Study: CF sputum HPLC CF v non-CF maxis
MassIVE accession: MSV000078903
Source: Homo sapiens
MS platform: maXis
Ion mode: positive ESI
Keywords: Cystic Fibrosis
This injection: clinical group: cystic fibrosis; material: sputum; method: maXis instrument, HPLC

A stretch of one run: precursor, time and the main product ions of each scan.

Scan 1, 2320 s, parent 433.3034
1) 431.4371 / 14
2) 431.3267 / 22
3) 431.2699 / 14
4) 430.3162 / 14
5) 344.9787 / 15
6) 333.1690 / 15
7) 311.2882 / 24
8) 294.1382 / 12
9) 293.1397 / 34
10) 292.1391 / 12
11) 284.2578 / 14
12) 226.9507 / 22
13) 224.0874 / 14
14) 171.0642 / 17
15) 158.9647 / 100
16) 132.0807 / 14
17) 112.0499 / 17
18) 90.9783 / 15

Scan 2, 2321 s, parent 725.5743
1) 687.4459 / 6
2) 685.4413 / 6
3) 668.4885 / 14
4) 667.4854 / 33
5) 666.4835 / 100
6) 585.5273 / 6
7) 544.5031 / 7
8) 543.4938 / 22
9) 542.4888 / 45
10) 521.5243 / 5
11) 364.2967 / 5
12) 364.2664 / 6
13) 363.2927 / 16
14) 280.2676 / 5
15) 226.9541 / 6
16) 166.1695 / 6
17) 162.1196 / 5
18) 146.9819 / 9

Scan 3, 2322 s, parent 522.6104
1) 520.9932 / 62
2) 520.5894 / 68
3) 519.3633 / 65
4) 519.1162 / 52
5) 512.3843 / 55
6) 502.2419 / 60
7) 474.2872 / 62
8) 461.3271 / 52
9) 381.1885 / 65
10) 298.3468 / 70
11) 270.3132 / 100
12) 250.1547 / 52
13) 243.1185 / 52
14) 230.1242 / 52
15) 228.2101 / 52
16) 200.1040 / 55
17) 185.9870 / 55
18) 120.9718 / 60

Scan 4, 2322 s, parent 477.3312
1) 475.3446 / 44
2) 474.3467 / 100
3) 415.8873 / 21
4) 411.1370 / 20
5) 339.2894 / 21
6) 337.2747 / 21
7) 337.1631 / 48
8) 336.3115 / 21
9) 299.0599 / 21
10) 225.0405 / 20
11) 215.0872 / 34
12) 208.9418 / 20
13) 199.0982 / 47
14) 177.1129 / 21
15) 158.9708 / 21
16) 157.0864 / 20
17) 138.0180 / 19
18) 135.0053 / 21

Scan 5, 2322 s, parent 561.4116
1) 558.3750 / 92
2) 545.4098 / 80
3) 525.8371 / 100
4) 523.3008 / 84
5) 498.3010 / 84
6) 438.1940 / 84
7) 403.2177 / 80
8) 379.1711 / 92
9) 374.0974 / 76
10) 361.3869 / 92
11) 357.2340 / 80
12) 296.2061 / 84
13) 288.0071 / 76
14) 226.9507 / 80
15) 218.9268 / 84
16) 200.9642 / 76
17) 158.9632 / 88
18) 133.0833 / 88

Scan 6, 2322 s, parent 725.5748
1) 685.4388 / 5
2) 669.4818 / 9
3) 668.4954 / 13
4) 667.4879 / 31
5) 666.4812 / 100
6) 544.5253 / 5
7) 543.4895 / 22
8) 542.4891 / 58
9) 363.2896 / 9
10) 362.9199 / 7
11) 337.2764 / 8
12) 335.2658 / 8
13) 226.9503 / 5
14) 184.0804 / 5
15) 176.1352 / 5
16) 149.1361 / 5
17) 146.9811 / 21
18) 90.9771 / 5

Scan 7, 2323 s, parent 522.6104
1) 499.2165 / 64
2) 468.0081 / 64
3) 461.2842 / 73
4) 381.1869 / 100
5) 339.2902 / 73
6) 321.1726 / 85
7) 271.2795 / 70
8) 251.2406 / 61
9) 243.1172 / 82
10) 242.9282 / 79
11) 193.1972 / 67
12) 184.0737 / 73
13) 177.0996 / 70
14) 167.9784 / 61
15) 145.9989 / 82
16) 135.1161 / 85
17) 125.0925 / 79
18) 120.9667 / 94

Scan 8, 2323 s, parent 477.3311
1) 475.3571 / 30
2) 475.3235 / 36
3) 474.3465 / 100
4) 400.0780 / 27
5) 377.1916 / 33
6) 355.0664 / 27
7) 343.2256 / 46
8) 339.2834 / 27
9) 337.1620 / 30
10) 324.3264 / 25
11) 306.3356 / 35
12) 299.0632 / 26
13) 223.0645 / 35
14) 215.0902 / 29
15) 158.9607 / 24
16) 156.9842 / 26
17) 142.0598 / 26
18) 53.8985 / 26

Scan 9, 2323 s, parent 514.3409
1) 512.3031 / 7
2) 474.3009 / 16
3) 473.2968 / 19
4) 472.2887 / 43
5) 471.2849 / 100
6) 453.2754 / 12
7) 391.3228 / 18
8) 195.0392 / 7
9) 195.0028 / 17
10) 178.9937 / 7
11) 177.9950 / 9
12) 176.9918 / 64
13) 167.9770 / 7
14) 147.0000 / 9
15) 145.9969 / 10
16) 120.9670 / 19
17) 106.9490 / 8
18) 104.1060 / 7

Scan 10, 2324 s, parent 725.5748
1) 685.4318 / 7
2) 668.4867 / 20
3) 667.4871 / 39
4) 666.4827 / 100
5) 545.5121 / 8
6) 545.2382 / 6
7) 544.4973 / 5
8) 543.4944 / 27
9) 542.4903 / 57
10) 363.2884 / 12
11) 338.2978 / 9
12) 311.2564 / 7
13) 310.2055 / 5
14) 277.2223 / 5
15) 226.9514 / 14
16) 167.1499 / 5
17) 164.0119 / 5
18) 146.9824 / 18

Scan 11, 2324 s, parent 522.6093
1) 519.3730 / 80
2) 458.3513 / 54
3) 456.1109 / 71
4) 429.2385 / 51
5) 422.2239 / 54
6) 421.2288 / 78
7) 270.3128 / 100
8) 268.2982 / 76
9) 230.1101 / 54
10) 215.0845 / 49
11) 184.0739 / 49
12) 181.9959 / 49
13) 161.0935 / 51
14) 152.1080 / 51
15) 139.0382 / 54
16) 133.0879 / 56
17) 105.0313 / 49
18) 104.1082 / 54

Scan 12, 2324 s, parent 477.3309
1) 475.3381 / 82
2) 475.2575 / 30
3) 474.3443 / 100
4) 434.2908 / 22
5) 339.2906 / 30
6) 337.1604 / 24
7) 307.1836 / 21
8) 281.0021 / 25
9) 264.1234 / 24
10) 254.2528 / 25
11) 196.9932 / 26
12) 195.2281 / 22
13) 156.0753 / 21
14) 153.0055 / 22
15) 147.9972 / 21
16) 135.0030 / 22
17) 123.0927 / 22
18) 111.0399 / 24

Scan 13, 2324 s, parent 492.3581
1) 490.3693 / 8
2) 490.3266 / 6
3) 489.3668 / 7
4) 475.3256 / 6
5) 447.2846 / 8
6) 446.2691 / 6
7) 340.3450 / 9
8) 339.3433 / 8
9) 338.3414 / 25
10) 336.2641 / 7
11) 322.3369 / 8
12) 321.3322 / 35
13) 320.3772 / 10
14) 320.3319 / 100
15) 320.2750 / 8
16) 198.0550 / 6
17) 155.0101 / 6
18) 95.0868 / 6

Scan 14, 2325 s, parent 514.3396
1) 512.3044 / 6
2) 474.2967 / 7
3) 473.2957 / 23
4) 472.2849 / 16
5) 471.2852 / 100
6) 453.2781 / 13
7) 394.3328 / 7
8) 392.3204 / 7
9) 309.2059 / 5
10) 220.0373 / 7
11) 195.0034 / 7
12) 176.9928 / 75
13) 174.9392 / 9
14) 146.0002 / 10
15) 137.1295 / 5
16) 120.9663 / 16
17) 105.1127 / 5
18) 104.1082 / 16

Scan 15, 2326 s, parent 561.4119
1) 559.3528 / 100
2) 558.4413 / 44
3) 545.3480 / 46
4) 501.2669 / 54
5) 434.8050 / 51
6) 393.1535 / 49
7) 365.2412 / 63
8) 357.1930 / 46
9) 357.1479 / 56
10) 355.2156 / 56
11) 306.1497 / 54
12) 253.1225 / 54
13) 226.9547 / 56
14) 224.9602 / 56
15) 216.9190 / 51
16) 191.1056 / 54
17) 147.0531 / 46
18) 104.1072 / 44

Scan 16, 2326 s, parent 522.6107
1) 520.6033 / 47
2) 519.3801 / 100
3) 503.4146 / 42
4) 485.8920 / 56
5) 455.3303 / 42
6) 436.9052 / 47
7) 347.2014 / 53
8) 317.1984 / 42
9) 270.3145 / 87
10) 244.2316 / 42
11) 226.9463 / 40
12) 200.1029 / 58
13) 184.0723 / 42
14) 169.0859 / 49
15) 167.9795 / 84
16) 164.0085 / 47
17) 146.9712 / 47
18) 135.0054 / 69

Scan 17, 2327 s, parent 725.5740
1) 686.4596 / 8
2) 685.4310 / 10
3) 668.4868 / 14
4) 667.4846 / 44
5) 666.4841 / 100
6) 544.5002 / 10
7) 543.4897 / 38
8) 542.4895 / 98
9) 453.1780 / 9
10) 364.2868 / 6
11) 363.2895 / 22
12) 338.2668 / 6
13) 337.2693 / 10
14) 335.2590 / 6
15) 226.9503 / 13
16) 189.0910 / 7
17) 158.9675 / 11
18) 146.9806 / 17

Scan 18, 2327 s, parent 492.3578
1) 489.1143 / 4
2) 474.3332 / 3
3) 446.2706 / 7
4) 418.3130 / 9
5) 340.3524 / 5
6) 339.3437 / 6
7) 338.3394 / 28
8) 322.3357 / 6
9) 321.3352 / 20
10) 320.3315 / 100
11) 270.2467 / 3
12) 236.2341 / 5
13) 182.1893 / 3
14) 155.0115 / 10
15) 142.0274 / 4
16) 129.9848 / 3
17) 97.0982 / 7
18) 95.0858 / 6

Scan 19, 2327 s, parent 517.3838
1) 515.3542 / 8
2) 515.3205 / 16
3) 473.2967 / 23
4) 472.2929 / 36
5) 471.2867 / 99
6) 455.2827 / 16
7) 453.2797 / 12
8) 391.3237 / 24
9) 313.2804 / 8
10) 310.1984 / 7
11) 226.9447 / 12
12) 194.9978 / 8
13) 176.9922 / 100
14) 158.9645 / 9
15) 147.1183 / 8
16) 145.9989 / 8
17) 125.0003 / 8
18) 120.9647 / 26

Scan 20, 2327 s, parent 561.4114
1) 559.3566 / 76
2) 544.2087 / 69
3) 518.2972 / 79
4) 502.3093 / 69
5) 472.3024 / 79
6) 428.9713 / 93
7) 376.1658 / 76
8) 355.3239 / 69
9) 298.3387 / 69
10) 297.2477 / 90
11) 291.1505 / 66
12) 281.2558 / 76
13) 270.9820 / 100
14) 246.1057 / 76
15) 184.0726 / 72
16) 169.0912 / 72
17) 142.1240 / 72
18) 105.1108 / 66

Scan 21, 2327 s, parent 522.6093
1) 520.3976 / 39
2) 519.3781 / 62
3) 519.3286 / 62
4) 490.4386 / 38
5) 481.2306 / 50
6) 463.2726 / 41
7) 455.2584 / 68
8) 453.3007 / 38
9) 382.1878 / 36
10) 299.2837 / 46
11) 296.3263 / 38
12) 283.0826 / 43
13) 280.1100 / 36
14) 200.9476 / 38
15) 184.0742 / 39
16) 182.0015 / 39
17) 164.0137 / 100
18) 104.1039 / 38

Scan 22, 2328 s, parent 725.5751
1) 722.3165 / 7
2) 686.4346 / 7
3) 668.5007 / 16
4) 667.4859 / 70
5) 666.4860 / 100
6) 585.5228 / 6
7) 544.4984 / 14
8) 543.4960 / 12
9) 542.4904 / 69
10) 520.4979 / 10
11) 363.2860 / 11
12) 362.9220 / 8
13) 337.2787 / 13
14) 309.2081 / 6
15) 267.2865 / 6
16) 226.9521 / 9
17) 158.9624 / 13
18) 146.9822 / 27

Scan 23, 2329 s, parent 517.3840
1) 515.3289 / 19
2) 474.2917 / 13
3) 473.2971 / 41
4) 472.2876 / 64
5) 471.2838 / 100
6) 455.2918 / 16
7) 393.3250 / 17
8) 392.3196 / 15
9) 391.3242 / 19
10) 367.7723 / 15
11) 320.3326 / 13
12) 242.9269 / 22
13) 226.9487 / 14
14) 176.9934 / 83
15) 175.7899 / 12
16) 158.9666 / 12
17) 120.9680 / 23
18) 117.0393 / 13

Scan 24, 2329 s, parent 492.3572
1) 489.4131 / 4
2) 446.2654 / 8
3) 418.3069 / 8
4) 366.9073 / 4
5) 339.3420 / 11
6) 338.3409 / 27
7) 330.2144 / 3
8) 322.3384 / 5
9) 321.3348 / 19
10) 320.3314 / 100
11) 320.2793 / 6
12) 208.2069 / 4
13) 198.0482 / 9
14) 184.2047 / 3
15) 176.9929 / 6
16) 155.0100 / 13
17) 135.1140 / 5
18) 109.0997 / 4

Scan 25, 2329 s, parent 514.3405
1) 484.2413 / 5
2) 474.3044 / 10
3) 473.2934 / 18
4) 472.2858 / 25
5) 471.2837 / 100
6) 455.2802 / 5
7) 454.2754 / 10
8) 453.2746 / 15
9) 392.3301 / 9
10) 391.3186 / 15
11) 226.2562 / 5
12) 195.0020 / 14
13) 176.9928 / 76
14) 167.9775 / 7
15) 158.9664 / 5
16) 145.9993 / 14
17) 138.9727 / 6
18) 120.9660 / 22

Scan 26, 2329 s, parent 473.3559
1) 471.3996 / 44
2) 471.3318 / 100
3) 471.0716 / 48
4) 429.3170 / 40
5) 428.5059 / 52
6) 381.1756 / 46
7) 341.9352 / 60
8) 315.1664 / 40
9) 261.1562 / 46
10) 229.0429 / 46
11) 226.9518 / 42
12) 202.9959 / 42
13) 135.0039 / 40
14) 132.9894 / 54

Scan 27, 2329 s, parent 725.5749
1) 723.3467 / 7
2) 722.3131 / 6
3) 685.4402 / 6
4) 668.4940 / 19
5) 667.4847 / 49
6) 666.4838 / 100
7) 543.4922 / 26
8) 542.5658 / 8
9) 542.4913 / 81
10) 522.2967 / 5
11) 503.4994 / 6
12) 364.2964 / 6
13) 363.2951 / 10
14) 338.2593 / 6
15) 292.2301 / 5
16) 226.9491 / 11
17) 206.0499 / 5
18) 146.9836 / 26

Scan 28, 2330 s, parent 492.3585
1) 489.3725 / 5
2) 445.2643 / 5
3) 419.3083 / 4
4) 418.3142 / 4
5) 339.3444 / 9
6) 338.3425 / 30
7) 322.3356 / 5
8) 321.3329 / 19
9) 320.3303 / 100
10) 220.0492 / 4
11) 176.9926 / 9
12) 173.0190 / 4
13) 168.1771 / 4
14) 165.0975 / 4
15) 155.0106 / 10
16) 124.9992 / 4
17) 121.1053 / 4
18) 98.9833 / 4

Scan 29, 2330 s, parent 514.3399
1) 473.2967 / 32
2) 472.2876 / 20
3) 471.2869 / 100
4) 454.2753 / 5
5) 453.2743 / 15
6) 393.2678 / 6
7) 391.3191 / 7
8) 242.9315 / 8
9) 234.9934 / 5
10) 207.1726 / 5
11) 195.0049 / 21
12) 176.9926 / 63
13) 176.0193 / 7
14) 167.9807 / 7
15) 145.9969 / 24
16) 131.9619 / 5
17) 120.9659 / 9
18) 99.1126 / 5

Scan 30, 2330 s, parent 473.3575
1) 471.3304 / 84
2) 413.3008 / 76
3) 325.2978 / 80
4) 275.1113 / 76
5) 273.1659 / 92
6) 226.9516 / 88
7) 200.9559 / 76
8) 189.0964 / 88
9) 186.0911 / 96
10) 185.1151 / 80
11) 154.0809 / 88
12) 137.0156 / 76
13) 135.0054 / 100

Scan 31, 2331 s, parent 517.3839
1) 515.3226 / 10
2) 475.2925 / 9
3) 474.3036 / 23
4) 473.2981 / 76
5) 472.2917 / 28
6) 471.2849 / 92
7) 455.2899 / 9
8) 381.1717 / 8
9) 316.1837 / 8
10) 261.2237 / 13
11) 200.9519 / 9
12) 197.0045 / 8
13) 195.0025 / 17
14) 177.0997 / 8
15) 176.9923 / 100
16) 146.9736 / 9
17) 146.0017 / 17
18) 120.9671 / 21

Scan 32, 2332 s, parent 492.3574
1) 448.2932 / 4
2) 447.2731 / 6
3) 446.2682 / 7
4) 418.3110 / 8
5) 340.3422 / 5
6) 339.3544 / 10
7) 339.3440 / 5
8) 338.3397 / 24
9) 322.3417 / 6
10) 321.3351 / 32
11) 320.3305 / 100
12) 177.1671 / 4
13) 173.0252 / 6
14) 155.0093 / 15
15) 142.0266 / 10
16) 123.1148 / 6
17) 109.1011 / 7
18) 98.9826 / 8

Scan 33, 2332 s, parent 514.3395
1) 473.2937 / 24
2) 472.2857 / 51
3) 471.2846 / 100
4) 453.2715 / 13
5) 393.3288 / 5
6) 391.3159 / 11
7) 359.1157 / 6
8) 358.9235 / 6
9) 195.0045 / 16
10) 184.0735 / 6
11) 177.9942 / 6
12) 176.9926 / 87
13) 176.8564 / 6
14) 174.9448 / 9
15) 145.9981 / 25
16) 120.9659 / 10
17) 108.9465 / 5
18) 104.1083 / 6

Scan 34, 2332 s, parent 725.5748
1) 723.3241 / 11
2) 722.3402 / 10
3) 721.3129 / 12
4) 685.4373 / 11
5) 668.4923 / 16
6) 667.4903 / 44
7) 666.4825 / 100
8) 543.4938 / 25
9) 542.4893 / 73
10) 536.3129 / 13
11) 520.5165 / 10
12) 430.9163 / 12
13) 363.2978 / 8
14) 338.2684 / 14
15) 337.2757 / 8
16) 226.9515 / 15
17) 184.0738 / 11
18) 146.9796 / 26

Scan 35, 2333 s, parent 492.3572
1) 474.3381 / 5
2) 447.2811 / 5
3) 446.2712 / 11
4) 425.3260 / 5
5) 419.3176 / 6
6) 418.3053 / 13
7) 339.3432 / 13
8) 338.3429 / 32
9) 322.3411 / 5
10) 321.3341 / 27
11) 320.3316 / 100
12) 226.9493 / 7
13) 173.0225 / 6
14) 155.0097 / 20
15) 142.9759 / 5
16) 142.0455 / 5
17) 136.0134 / 5
18) 121.1023 / 5

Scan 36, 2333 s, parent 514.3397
1) 473.2985 / 11
2) 472.2828 / 22
3) 471.2850 / 100
4) 454.2816 / 9
5) 453.2729 / 15
6) 393.3320 / 5
7) 391.3175 / 11
8) 374.3013 / 4
9) 195.0012 / 19
10) 184.0750 / 4
11) 177.1155 / 4
12) 176.9918 / 60
13) 176.9250 / 4
14) 171.1628 / 4
15) 146.0001 / 12
16) 120.9669 / 6
17) 90.0603 / 4
18) 46.0118 / 4

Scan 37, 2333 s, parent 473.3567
1) 471.3258 / 40
2) 471.2877 / 100
3) 470.9374 / 42
4) 397.7115 / 40
5) 397.3230 / 44
6) 387.1606 / 40
7) 347.2196 / 50
8) 331.3241 / 44
9) 330.1769 / 42
10) 313.2412 / 42
11) 263.1904 / 40
12) 213.1469 / 42
13) 197.9738 / 44
14) 191.0615 / 40
15) 173.0747 / 44
16) 149.0439 / 42
17) 109.1000 / 44
18) 107.0502 / 38

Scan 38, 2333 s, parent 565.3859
1) 562.4026 / 5
2) 433.8144 / 4
3) 298.3210 / 3
4) 298.2352 / 3
5) 297.2369 / 4
6) 294.9388 / 4
7) 244.9700 / 3
8) 226.9892 / 4
9) 226.9510 / 100
10) 211.0276 / 4
11) 197.0741 / 4
12) 186.0927 / 4
13) 168.1641 / 4
14) 158.9621 / 27
15) 135.0082 / 4
16) 132.1012 / 4
17) 127.9729 / 3
18) 90.9763 / 6

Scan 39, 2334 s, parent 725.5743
1) 723.3179 / 9
2) 722.3209 / 20
3) 685.4442 / 7
4) 669.4996 / 12
5) 668.4925 / 7
6) 667.4844 / 35
7) 666.4811 / 100
8) 544.5013 / 7
9) 543.4932 / 27
10) 542.4860 / 59
11) 483.1611 / 8
12) 364.2926 / 7
13) 363.2841 / 11
14) 362.9262 / 10
15) 337.2773 / 13
16) 226.9518 / 11
17) 151.1508 / 6
18) 146.9815 / 31

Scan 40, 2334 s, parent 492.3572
1) 489.3589 / 6
2) 475.3266 / 6
3) 474.3326 / 8
4) 448.2800 / 6
5) 419.3163 / 6
6) 339.3436 / 11
7) 338.3398 / 28
8) 321.3335 / 29
9) 320.3317 / 100
10) 294.3069 / 4
11) 223.1448 / 5
12) 191.1385 / 4
13) 176.9892 / 7
14) 155.0080 / 15
15) 142.0245 / 6
16) 117.0715 / 4
17) 98.9823 / 5
18) 95.0847 / 8

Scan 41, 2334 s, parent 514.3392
1) 474.2992 / 8
2) 473.3001 / 23
3) 472.2873 / 44
4) 471.2847 / 100
5) 455.2817 / 7
6) 453.2750 / 22
7) 422.2772 / 8
8) 391.3181 / 16
9) 373.3153 / 8
10) 308.1915 / 6
11) 259.0847 / 6
12) 195.0015 / 24
13) 185.0853 / 7
14) 177.9931 / 9
15) 176.9936 / 97
16) 167.9765 / 8
17) 145.9987 / 30
18) 120.9654 / 10

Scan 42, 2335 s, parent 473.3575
1) 471.3059 / 93
2) 464.8911 / 67
3) 415.2875 / 83
4) 309.2045 / 77
5) 271.1422 / 80
6) 261.1304 / 70
7) 247.0514 / 73
8) 215.0904 / 83
9) 200.9474 / 67
10) 187.0732 / 73
11) 177.1394 / 70
12) 153.0978 / 80
13) 153.0019 / 100
14) 146.9808 / 90
15) 137.0085 / 80
16) 135.0030 / 73
17) 133.9785 / 87
18) 129.9937 / 73

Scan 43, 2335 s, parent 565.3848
1) 563.4653 / 6
2) 562.3832 / 7
3) 433.2930 / 5
4) 362.9242 / 6
5) 339.2090 / 5
6) 335.0913 / 5
7) 277.2058 / 5
8) 266.2635 / 6
9) 227.0043 / 6
10) 226.9512 / 100
11) 200.9530 / 5
12) 174.9368 / 5
13) 170.0904 / 5
14) 160.9749 / 5
15) 158.9643 / 34
16) 146.9904 / 6
17) 129.9870 / 5
18) 117.0543 / 5

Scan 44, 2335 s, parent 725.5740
1) 723.3175 / 8
2) 722.3245 / 8
3) 721.3760 / 7
4) 685.4429 / 7
5) 669.4976 / 9
6) 668.5015 / 17
7) 667.4837 / 47
8) 666.4839 / 100
9) 544.4937 / 13
10) 543.4927 / 32
11) 542.4901 / 87
12) 520.5063 / 13
13) 363.2939 / 15
14) 337.2762 / 8
15) 294.9337 / 10
16) 242.9254 / 8
17) 226.9484 / 12
18) 146.9818 / 27

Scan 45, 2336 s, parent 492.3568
1) 489.3734 / 8
2) 474.3303 / 8
3) 448.2733 / 6
4) 447.2932 / 6
5) 429.2801 / 4
6) 418.3142 / 6
7) 338.3427 / 24
8) 322.3377 / 5
9) 321.3363 / 26
10) 320.3319 / 100
11) 314.2298 / 4
12) 288.8313 / 4
13) 163.0348 / 4
14) 155.0089 / 9
15) 142.0259 / 10
16) 112.1110 / 4
17) 109.0981 / 4
18) 95.0869 / 4

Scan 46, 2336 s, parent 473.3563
1) 471.2888 / 76
2) 470.6638 / 48
3) 439.2772 / 66
4) 385.2583 / 66
5) 383.3291 / 66
6) 377.2052 / 52
7) 313.2746 / 55
8) 270.2493 / 93
9) 259.0833 / 79
10) 239.1320 / 76
11) 200.0861 / 76
12) 173.0801 / 76
13) 158.9634 / 66
14) 156.0169 / 83
15) 135.0022 / 76
16) 121.0141 / 83
17) 105.0721 / 100

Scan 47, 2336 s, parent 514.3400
1) 474.3049 / 16
2) 473.2976 / 36
3) 472.2889 / 38
4) 471.2852 / 100
5) 455.2828 / 9
6) 453.3387 / 6
7) 453.2705 / 18
8) 391.3115 / 13
9) 374.2017 / 6
10) 373.3010 / 6
11) 272.0007 / 6
12) 195.0015 / 21
13) 176.9922 / 95
14) 174.9404 / 9
15) 167.9761 / 9
16) 145.9964 / 17
17) 133.0846 / 10
18) 120.9647 / 13

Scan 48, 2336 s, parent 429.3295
1) 427.2992 / 11
2) 391.2873 / 13
3) 312.2888 / 10
4) 311.2935 / 38
5) 309.2851 / 13
6) 292.9512 / 15
7) 227.0285 / 13
8) 226.9512 / 37
9) 184.9962 / 17
10) 158.9653 / 100
11) 90.9753 / 45

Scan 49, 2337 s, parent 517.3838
1) 474.3112 / 9
2) 473.2975 / 69
3) 472.2871 / 74
4) 471.2844 / 72
5) 453.2699 / 18
6) 391.3278 / 11
7) 280.2029 / 8
8) 249.1213 / 9
9) 243.1205 / 8
10) 197.0097 / 9
11) 195.0029 / 30
12) 177.9929 / 10
13) 176.9926 / 100
14) 174.9421 / 10
15) 158.9633 / 11
16) 145.9970 / 22
17) 123.1170 / 10
18) 120.9661 / 16

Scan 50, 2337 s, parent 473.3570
1) 471.3838 / 46
2) 462.4296 / 51
3) 306.2540 / 54
4) 261.1400 / 65
5) 233.2685 / 59
6) 226.9510 / 68
7) 202.9902 / 51
8) 191.0314 / 100
9) 174.0256 / 59
10) 166.0952 / 54
11) 156.0739 / 51
12) 153.0093 / 59
13) 132.9870 / 51
14) 97.0119 / 76

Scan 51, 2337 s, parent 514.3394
1) 514.3470 / 7
2) 474.3007 / 7
3) 473.2997 / 24
4) 472.2911 / 24
5) 471.2850 / 100
6) 454.2791 / 8
7) 453.2711 / 12
8) 450.2410 / 7
9) 391.3155 / 16
10) 195.0043 / 13
11) 176.9923 / 95
12) 168.9773 / 6
13) 167.9797 / 10
14) 145.9990 / 15
15) 144.1026 / 6
16) 132.9962 / 7
17) 120.9642 / 19
18) 106.9491 / 9

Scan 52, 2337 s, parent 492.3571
1) 489.3670 / 13
2) 474.3291 / 6
3) 418.3061 / 12
4) 339.3430 / 20
5) 338.3444 / 29
6) 322.3398 / 11
7) 321.3354 / 29
8) 321.2370 / 6
9) 320.3296 / 100
10) 320.2080 / 6
11) 237.2449 / 6
12) 210.2054 / 6
13) 196.1042 / 6
14) 179.0975 / 6
15) 176.9919 / 6
16) 155.0069 / 14
17) 124.9992 / 6
18) 109.0980 / 6

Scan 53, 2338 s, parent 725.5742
1) 723.3427 / 6
2) 722.4972 / 6
3) 722.3193 / 23
4) 685.4340 / 17
5) 668.4845 / 15
6) 667.4849 / 39
7) 666.4824 / 100
8) 543.4909 / 39
9) 542.4927 / 44
10) 430.9134 / 8
11) 364.3005 / 6
12) 363.2900 / 19
13) 347.1884 / 10
14) 337.2732 / 8
15) 256.9610 / 6
16) 226.9521 / 13
17) 184.0724 / 16
18) 146.9800 / 14

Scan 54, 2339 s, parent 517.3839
1) 515.3170 / 25
2) 514.3257 / 20
3) 474.2875 / 22
4) 473.2990 / 69
5) 472.2879 / 45
6) 471.2847 / 83
7) 455.2870 / 25
8) 454.2701 / 32
9) 453.2677 / 25
10) 393.3423 / 25
11) 391.3285 / 31
12) 195.0019 / 20
13) 184.1101 / 16
14) 176.9908 / 100
15) 158.9617 / 20
16) 145.9965 / 27
17) 143.0164 / 17
18) 120.9646 / 18

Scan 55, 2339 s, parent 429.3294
1) 427.2787 / 11
2) 426.7461 / 15
3) 426.3149 / 10
4) 363.1883 / 12
5) 345.9650 / 11
6) 294.3580 / 10
7) 226.9516 / 16
8) 200.9925 / 10
9) 187.1112 / 11
10) 171.0615 / 10
11) 158.9643 / 100

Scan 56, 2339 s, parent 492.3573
1) 489.3649 / 16
2) 474.3400 / 18
3) 447.2808 / 9
4) 446.2778 / 8
5) 418.3035 / 17
6) 347.2272 / 7
7) 339.3492 / 23
8) 338.3430 / 51
9) 321.3347 / 19
10) 320.3315 / 100
11) 271.2436 / 7
12) 197.2082 / 7
13) 178.9971 / 7
14) 155.0097 / 13
15) 114.1281 / 6
16) 109.1042 / 8
17) 107.0868 / 7
18) 78.9596 / 6

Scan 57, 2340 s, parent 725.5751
1) 723.3320 / 11
2) 722.3409 / 15
3) 686.4358 / 5
4) 685.4391 / 10
5) 670.5011 / 5
6) 668.4847 / 6
7) 667.4886 / 41
8) 666.4839 / 100
9) 544.4908 / 6
10) 543.4960 / 22
11) 542.4878 / 55
12) 520.5113 / 6
13) 364.2650 / 6
14) 363.2919 / 9
15) 338.2734 / 7
16) 337.2733 / 10
17) 226.9499 / 12
18) 146.9822 / 21

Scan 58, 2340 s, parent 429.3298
1) 427.2978 / 19
2) 386.3359 / 16
3) 385.2347 / 12
4) 325.1579 / 14
5) 245.1645 / 12
6) 226.9511 / 19
7) 173.1324 / 12
8) 171.0054 / 16
9) 159.9701 / 15
10) 158.9646 / 100
11) 137.9176 / 15
12) 90.9736 / 12

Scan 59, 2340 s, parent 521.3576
1) 519.3909 / 100
2) 519.3108 / 38
3) 518.3768 / 90
4) 510.8421 / 33
5) 453.2920 / 44
6) 422.2241 / 34
7) 421.2368 / 36
8) 316.1688 / 38
9) 301.1782 / 49
10) 298.3361 / 34
11) 252.2692 / 33
12) 250.1862 / 36
13) 229.1572 / 39
14) 177.0924 / 36
15) 169.1919 / 33
16) 158.9583 / 31
17) 123.0376 / 34
18) 112.0541 / 33

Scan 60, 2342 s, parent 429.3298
1) 427.2464 / 8
2) 375.2908 / 15
3) 311.3037 / 16
4) 233.1532 / 14
5) 226.9537 / 19
6) 190.8776 / 13
7) 185.0746 / 12
8) 167.0549 / 12
9) 158.9647 / 100
10) 142.0670 / 14
11) 90.9771 / 35

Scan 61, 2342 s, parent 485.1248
1) 465.2858 / 43
2) 464.4970 / 43
3) 461.0328 / 45
4) 446.2614 / 36
5) 445.2672 / 89
6) 365.3020 / 66
7) 357.0728 / 52
8) 351.2472 / 41
9) 331.1544 / 48
10) 287.1410 / 50
11) 280.2629 / 48
12) 265.9523 / 48
13) 251.9409 / 43
14) 195.0073 / 30
15) 176.9932 / 100

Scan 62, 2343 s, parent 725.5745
1) 723.3320 / 12
2) 722.3203 / 16
3) 721.3015 / 7
4) 687.4597 / 6
5) 685.4305 / 4
6) 668.4894 / 13
7) 667.4912 / 23
8) 666.4818 / 100
9) 544.4909 / 8
10) 543.4939 / 25
11) 542.4917 / 43
12) 363.2873 / 9
13) 227.9610 / 4
14) 226.9573 / 6
15) 178.0999 / 4
16) 177.0891 / 7
17) 158.9633 / 4
18) 146.9837 / 14

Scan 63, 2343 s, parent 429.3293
1) 427.3543 / 11
2) 427.2798 / 26
3) 386.3282 / 11
4) 385.2699 / 11
5) 382.1271 / 11
6) 363.2454 / 11
7) 321.3511 / 14
8) 311.2977 / 8
9) 310.3313 / 11
10) 268.0932 / 11
11) 259.0816 / 11
12) 226.9488 / 22
13) 190.1696 / 15
14) 158.9631 / 100
15) 158.0497 / 10
16) 142.0601 / 14
17) 90.9777 / 16

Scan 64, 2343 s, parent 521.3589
1) 519.4381 / 51
2) 519.3585 / 58
3) 518.4490 / 56
4) 518.3816 / 100
5) 516.4654 / 47
6) 476.2926 / 49
7) 475.3068 / 47
8) 363.2605 / 49
9) 355.3233 / 91
10) 339.2897 / 70
11) 321.2050 / 56
12) 307.2953 / 49
13) 303.1342 / 54
14) 252.0672 / 49
15) 177.1103 / 47
16) 172.0641 / 54
17) 129.0842 / 56
18) 112.0541 / 56

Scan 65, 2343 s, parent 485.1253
1) 483.3731 / 31
2) 483.3236 / 29
3) 445.2719 / 66
4) 347.2051 / 35
5) 303.0962 / 31
6) 283.1694 / 29
7) 197.1329 / 31
8) 195.0053 / 62
9) 176.9930 / 100
10) 176.0668 / 29
11) 158.9665 / 29
12) 146.0014 / 40

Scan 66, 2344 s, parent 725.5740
1) 723.3284 / 9
2) 722.3254 / 30
3) 721.3173 / 7
4) 698.5365 / 5
5) 668.4888 / 8
6) 667.4851 / 55
7) 666.4841 / 100
8) 543.4914 / 23
9) 542.4885 / 73
10) 392.3014 / 7
11) 364.2731 / 8
12) 363.2990 / 7
13) 362.9315 / 8
14) 337.2759 / 12
15) 226.9516 / 16
16) 184.0734 / 11
17) 147.9853 / 6
18) 146.9825 / 22

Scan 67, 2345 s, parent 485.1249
1) 469.5196 / 33
2) 445.2759 / 100
3) 441.2975 / 24
4) 365.3097 / 38
5) 348.1998 / 34
6) 309.0928 / 34
7) 273.0263 / 26
8) 269.1393 / 36
9) 254.2467 / 33
10) 225.0706 / 34
11) 191.1112 / 34
12) 176.9966 / 52
13) 176.9358 / 34
14) 169.0446 / 36
15) 159.0545 / 43
16) 158.9671 / 31

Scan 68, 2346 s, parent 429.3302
1) 427.2698 / 18
2) 419.0195 / 15
3) 397.6882 / 14
4) 386.3439 / 13
5) 361.3080 / 14
6) 312.2958 / 12
7) 309.2703 / 13
8) 307.6754 / 13
9) 307.2780 / 13
10) 293.1430 / 13
11) 281.2057 / 12
12) 268.9795 / 12
13) 227.1873 / 13
14) 166.1645 / 13
15) 158.9654 / 100
16) 123.0972 / 13
17) 121.0986 / 13
18) 90.9784 / 33

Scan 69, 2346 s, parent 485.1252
1) 445.2640 / 41
2) 349.2309 / 46
3) 347.1965 / 49
4) 336.9283 / 49
5) 331.2232 / 51
6) 325.2405 / 54
7) 302.0796 / 49
8) 284.0601 / 56
9) 274.1066 / 49
10) 254.2499 / 46
11) 225.0619 / 41
12) 217.2009 / 54
13) 213.1443 / 56
14) 195.0034 / 100
15) 176.9930 / 54
16) 163.0755 / 49
17) 145.9960 / 80
18) 145.9583 / 49

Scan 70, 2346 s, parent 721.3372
1) 666.4836 / 100
2) 665.8763 / 8
3) 599.2799 / 9
4) 578.5108 / 11
5) 577.5118 / 10
6) 542.4880 / 51
7) 397.2779 / 8
8) 363.2864 / 8
9) 337.2787 / 8
10) 333.9643 / 8
11) 242.9243 / 14
12) 226.9508 / 29
13) 184.0743 / 38
14) 177.0902 / 14
15) 146.9798 / 13
16) 141.1633 / 8
17) 121.1069 / 8
18) 120.9647 / 12

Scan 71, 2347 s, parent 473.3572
1) 471.8356 / 51
2) 471.3194 / 100
3) 467.9811 / 43
4) 444.1909 / 54
5) 391.3029 / 57
6) 377.1969 / 65
7) 361.4212 / 62
8) 352.3586 / 51
9) 339.1615 / 59
10) 268.1029 / 57
11) 255.1477 / 59
12) 252.1618 / 62
13) 247.1296 / 54
14) 195.1726 / 54
15) 143.1139 / 54
16) 135.0034 / 51
17) 124.1227 / 51

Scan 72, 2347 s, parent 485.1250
1) 446.2717 / 44
2) 445.2742 / 100
3) 418.3440 / 48
4) 387.2743 / 44
5) 357.0915 / 40
6) 301.0609 / 68
7) 181.1200 / 44
8) 177.0441 / 38
9) 119.0893 / 50

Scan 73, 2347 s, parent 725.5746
1) 723.3211 / 9
2) 722.3272 / 19
3) 721.3236 / 5
4) 685.4323 / 9
5) 668.4781 / 11
6) 667.4840 / 40
7) 666.4814 / 100
8) 544.5018 / 6
9) 543.4976 / 13
10) 542.4865 / 50
11) 366.1574 / 5
12) 363.2967 / 6
13) 337.2744 / 5
14) 226.9512 / 8
15) 184.0752 / 5
16) 158.9748 / 4
17) 146.9807 / 17
18) 105.0353 / 4

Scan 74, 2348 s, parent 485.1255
1) 483.3788 / 33
2) 483.3339 / 40
3) 445.2747 / 100
4) 442.2928 / 29
5) 440.9454 / 48
6) 438.2068 / 33
7) 421.2157 / 34
8) 347.2977 / 36
9) 311.2425 / 41
10) 301.0590 / 28
11) 299.0669 / 34
12) 285.1802 / 33
13) 248.2247 / 36
14) 227.0403 / 47
15) 225.0317 / 36
16) 224.0665 / 26
17) 176.9888 / 28
18) 158.9744 / 41
